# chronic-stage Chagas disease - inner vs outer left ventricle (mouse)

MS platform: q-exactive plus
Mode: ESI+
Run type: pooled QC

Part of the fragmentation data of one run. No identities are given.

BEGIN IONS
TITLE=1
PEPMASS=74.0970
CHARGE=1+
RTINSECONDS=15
74.097 100
56.050 26
57.045 14
58.066 12
59.074 10
57.034 8
71.030 4
71.266 2
54.113 1
54.588 1
END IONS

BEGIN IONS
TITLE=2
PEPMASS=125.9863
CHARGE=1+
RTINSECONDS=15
108.011 100
84.960 44
109.076 20
102.970 5
108.995 4
END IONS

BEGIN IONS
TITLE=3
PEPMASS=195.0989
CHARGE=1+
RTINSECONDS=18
154.969 100
62.982 68
89.060 31
133.086 8
195.100 5
138.066 3
135.003 2
107.070 1
END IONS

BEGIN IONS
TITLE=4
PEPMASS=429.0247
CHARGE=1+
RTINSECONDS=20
236.998 100
132.987 43
154.969 12
103.013 10
62.982 9
212.972 7
180.893 5
147.003 4
155.973 4
169.985 3
213.975 3
202.886 3
280.962 2
338.922 2
292.908 2
186.911 2
314.900 2
170.942 2
156.986 2
159.027 2
316.983 1
218.988 1
END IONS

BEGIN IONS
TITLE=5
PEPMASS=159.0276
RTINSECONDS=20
90.977 100
159.027 83
70.066 11
113.071 5
END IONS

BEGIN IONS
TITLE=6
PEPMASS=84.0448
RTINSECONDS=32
84.045 100
56.050 24
72.028 1
END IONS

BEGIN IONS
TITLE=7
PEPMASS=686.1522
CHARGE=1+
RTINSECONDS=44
315.081 100
557.109 87
686.151 73
588.177 41
413.056 35
459.133 34
285.069 30
429.123 27
403.070 27
333.090 20
259.018 17
122.057 17
278.073 17
347.082 11
203.027 10
133.086 9
139.084 8
177.063 8
476.120 6
314.072 6
136.061 6
249.120 6
470.830 5
592.979 5
311.263 4
89.060 4
END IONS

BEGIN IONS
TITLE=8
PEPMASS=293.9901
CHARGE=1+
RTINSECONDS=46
270.974 100
293.991 62
204.997 12
196.009 11
91.055 10
252.964 10
172.994 10
116.966 7
207.013 6
58.066 4
109.065 4
80.946 4
208.982 3
119.060 2
192.997 2
247.997 1
121.966 1
266.007 1
65.039 1
265.006 1
END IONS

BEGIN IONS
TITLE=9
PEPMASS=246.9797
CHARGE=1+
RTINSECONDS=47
215.089 100
246.979 43
86.097 4
67.055 2
223.970 2
70.065 1
57.070 1
81.071 1
121.101 1
55.055 1
END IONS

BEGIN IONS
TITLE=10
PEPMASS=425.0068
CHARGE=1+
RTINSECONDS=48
231.006 100
216.990 85
425.006 33
249.017 2
235.000 2
217.105 1
236.997 1
END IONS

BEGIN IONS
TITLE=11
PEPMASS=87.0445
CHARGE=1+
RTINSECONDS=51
87.044 100
59.050 9
69.034 8
70.066 3
END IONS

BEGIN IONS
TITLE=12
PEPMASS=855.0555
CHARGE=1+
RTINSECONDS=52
231.006 100
439.022 84
647.039 11
249.016 2
END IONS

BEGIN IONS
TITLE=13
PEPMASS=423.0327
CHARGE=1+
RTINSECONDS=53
236.998 100
231.006 51
132.987 39
103.013 10
147.003 2
122.072 2
131.008 2
62.982 1
357.341 1
62.060 1
89.060 1
END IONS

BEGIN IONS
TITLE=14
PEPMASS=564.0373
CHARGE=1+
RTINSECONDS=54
169.986 100
231.006 90
378.002 59
439.023 43
232.008 2
246.979 2
249.017 1
537.434 1
136.061 1
149.951 1
END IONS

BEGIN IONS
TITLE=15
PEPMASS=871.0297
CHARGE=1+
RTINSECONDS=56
454.996 100
231.006 57
246.980 54
439.022 36
663.012 9
647.037 5
262.953 1
164.920 1
232.009 1
END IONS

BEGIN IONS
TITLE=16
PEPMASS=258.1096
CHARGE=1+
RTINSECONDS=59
104.107 100
258.109 26
125.000 22
86.097 15
184.074 10
60.081 6
98.985 2
55.935 1
240.051 1
END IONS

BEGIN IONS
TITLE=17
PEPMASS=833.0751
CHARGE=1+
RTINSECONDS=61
231.006 100
439.022 63
625.044 21
647.041 6
249.016 2
444.019 1
241.804 1
776.753 1
169.986 1
END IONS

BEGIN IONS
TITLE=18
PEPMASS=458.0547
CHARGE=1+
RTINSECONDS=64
435.038 100
453.048 36
248.978 29
249.979 23
153.037 21
125.042 18
247.981 15
246.979 13
231.005 13
91.055 4
265.042 3
417.031 3
71.044 3
188.087 3
105.070 3
END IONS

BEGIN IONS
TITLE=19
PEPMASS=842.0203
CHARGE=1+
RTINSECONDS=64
231.006 100
634.004 58
655.987 16
842.021 12
447.972 11
465.982 10
656.995 8
230.000 4
439.020 4
164.920 3
521.677 3
372.204 3
407.683 3
265.933 2
541.989 2
504.444 2
554.093 2
93.067 2
END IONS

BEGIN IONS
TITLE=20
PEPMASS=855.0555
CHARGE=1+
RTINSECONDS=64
231.006 100
439.022 88
647.039 12
249.017 2
END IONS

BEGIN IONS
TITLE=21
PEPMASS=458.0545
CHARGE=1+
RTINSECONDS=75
435.038 100
153.037 30
453.049 28
125.042 18
249.981 18
248.977 10
265.041 5
247.983 5
246.980 4
247.029 4
105.070 3
231.007 3
92.062 3
417.033 3
407.349 3
358.241 2
279.263 2
135.941 2
END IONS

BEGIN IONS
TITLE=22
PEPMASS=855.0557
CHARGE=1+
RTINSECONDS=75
231.006 100
439.022 84
647.039 11
249.017 2
END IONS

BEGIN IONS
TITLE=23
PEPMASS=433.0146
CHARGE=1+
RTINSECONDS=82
246.980 100
265.041 15
105.070 11
353.052 5
247.030 4
282.996 4
200.237 4
263.043 4
317.012 2
123.080 2
79.055 2
143.007 2
415.046 2
133.076 2
103.055 2
121.065 1
226.052 1
264.046 1
228.836 1
276.984 1
313.754 1
98.984 1
70.919 1
END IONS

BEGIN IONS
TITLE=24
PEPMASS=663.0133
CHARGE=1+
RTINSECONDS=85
454.996 100
246.980 89
231.006 61
439.022 37
200.237 2
201.240 1
252.949 1
END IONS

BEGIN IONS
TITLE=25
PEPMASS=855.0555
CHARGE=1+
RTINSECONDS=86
231.006 100
439.022 85
647.039 11
249.016 2
END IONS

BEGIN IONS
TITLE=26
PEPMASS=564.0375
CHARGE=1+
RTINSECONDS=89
231.006 100
169.986 79
378.002 55
439.022 31
232.009 16
84.081 7
130.086 3
147.113 3
85.085 2
378.048 1
134.832 1
163.967 1
END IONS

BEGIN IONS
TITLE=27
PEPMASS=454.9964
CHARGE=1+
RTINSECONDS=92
246.980 100
454.996 15
264.045 11
231.006 7
263.043 6
432.070 6
246.034 4
105.070 2
245.033 2
265.040 1
287.060 1
END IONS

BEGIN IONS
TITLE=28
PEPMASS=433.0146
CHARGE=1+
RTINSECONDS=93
246.980 100
265.040 18
105.070 12
247.030 7
276.982 4
263.043 4
282.995 4
317.012 4
264.045 2
433.009 2
123.080 2
200.237 2
245.033 2
79.055 2
353.052 2
415.049 1
294.997 1
299.002 1
90.948 1
318.991 1
133.076 1
121.065 1
395.739 1
350.247 1
256.761 1
58.897 1
END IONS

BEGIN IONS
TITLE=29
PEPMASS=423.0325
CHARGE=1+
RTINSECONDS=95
236.998 100
231.006 52
132.987 32
62.982 8
103.013 6
147.003 6
215.256 2
154.821 2
245.864 2
53.065 2
94.127 1
END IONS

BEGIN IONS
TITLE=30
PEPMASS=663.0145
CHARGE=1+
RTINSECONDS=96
454.996 100
246.980 88
231.006 65
439.023 35
200.236 2
262.953 1
388.747 1
352.164 1
208.993 1
439.202 1
337.160 1
72.968 1
END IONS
